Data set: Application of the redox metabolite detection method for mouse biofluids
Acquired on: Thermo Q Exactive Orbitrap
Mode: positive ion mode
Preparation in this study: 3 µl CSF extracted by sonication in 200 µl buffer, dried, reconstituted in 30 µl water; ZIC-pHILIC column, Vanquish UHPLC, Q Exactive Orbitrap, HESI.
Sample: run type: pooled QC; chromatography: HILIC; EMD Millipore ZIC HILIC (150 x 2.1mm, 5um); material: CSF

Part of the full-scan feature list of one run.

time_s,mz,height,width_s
10,220.199,2.4e4,9
11,183.138,1.9e4,20
11,74.184,1.8e4,8
13,213.185,2.2e4,8
15,268.190,2.3e4,11
16,142.086,3.1e4,86
16,769.708,2.4e4,35
16,247.226,2.3e4,56
16,250.891,2.3e4,15
16,489.359,2.3e4,15
18,278.247,2.5e4,11
18,539.163,2.3e4,12
18,934.873,2.1e4,9
18,185.092,2.0e4,11
19,308.279,2.7e4,53
19,405.299,2.5e4,41
19,172.141,2.4e4,18
19,853.801,2.0e4,14
19,89.071,1.6e4,21
21,111.055,2.7e4,9
21,137.025,2.7e4,24
21,167.143,2.4e4,12
21,847.754,2.3e4,35
22,173.119,2.3e4,12
22,167.081,2.0e4,6
24,811.755,2.6e4,127
24,160.152,2.4e4,8
24,170.117,1.7e4,14
25,280.162,2.9e4,27
25,196.126,2.2e4,12
25,239.127,2.1e4,23
25,136.112,2.1e4,12
25,121.101,2.0e4,35
25,156.102,1.7e4,15
27,289.273,3.2e4,24
27,629.553,3.0e4,11
27,249.205,2.4e4,18
28,278.269,3.1e4,71
28,358.201,2.9e4,20
28,533.386,2.8e4,26
28,96.044,2.2e4,26
28,118.065,1.8e4,6
30,215.164,2.2e4,21
31,459.415,2.5e4,20
31,126.091,2.2e4,23
34,279.180,2.1e4,17
36,229.086,3.1e4,181
36,464.143,3.0e4,92
36,577.413,2.7e4,62
36,760.218,2.2e4,14
36,172.141,2.2e4,12
37,685.615,2.9e4,27
37,158.190,2.3e4,27
37,177.112,2.2e4,12
37,181.159,2.2e4,20
37,934.873,2.0e4,17
37,240.180,2.0e4,20
39,168.138,2.9e4,128
39,238.099,2.2e4,15
39,137.096,2.1e4,29
39,738.658,2.0e4,11
39,151.012,1.6e4,20
40,448.349,2.8e4,17
42,275.258,2.6e4,32
42,200.201,2.5e4,45
42,200.173,2.1e4,11
42,326.146,1.9e4,9
43,521.439,3.0e4,15
43,657.584,2.6e4,87
43,510.311,2.6e4,95
43,752.513,2.6e4,24
43,252.159,2.2e4,9
43,853.800,2.2e4,14
45,759.220,2.7e4,53
45,284.294,2.3e4,15
45,220.199,2.2e4,36
45,626.534,2.1e4,17
45,539.163,1.7e4,14
46,169.086,2.8e4,104
46,140.118,2.5e4,18
46,489.359,2.4e4,53
46,208.162,2.3e4,21
46,197.117,1.9e4,18
46,422.337,1.9e4,15
48,371.162,3.2e4,14
48,880.825,2.8e4,112
48,210.170,2.6e4,18
48,125.107,2.0e4,15
49,285.200,2.6e4,32
49,183.138,2.3e4,29
49,629.553,2.3e4,20
51,217.107,2.4e4,91
51,137.060,2.0e4,14
52,244.190,2.5e4,35
52,272.258,1.8e4,11
54,892.828,2.8e4,36
54,444.308,2.6e4,45
54,159.065,2.2e4,26
54,155.047,2.1e4,12
54,151.075,2.0e4,18
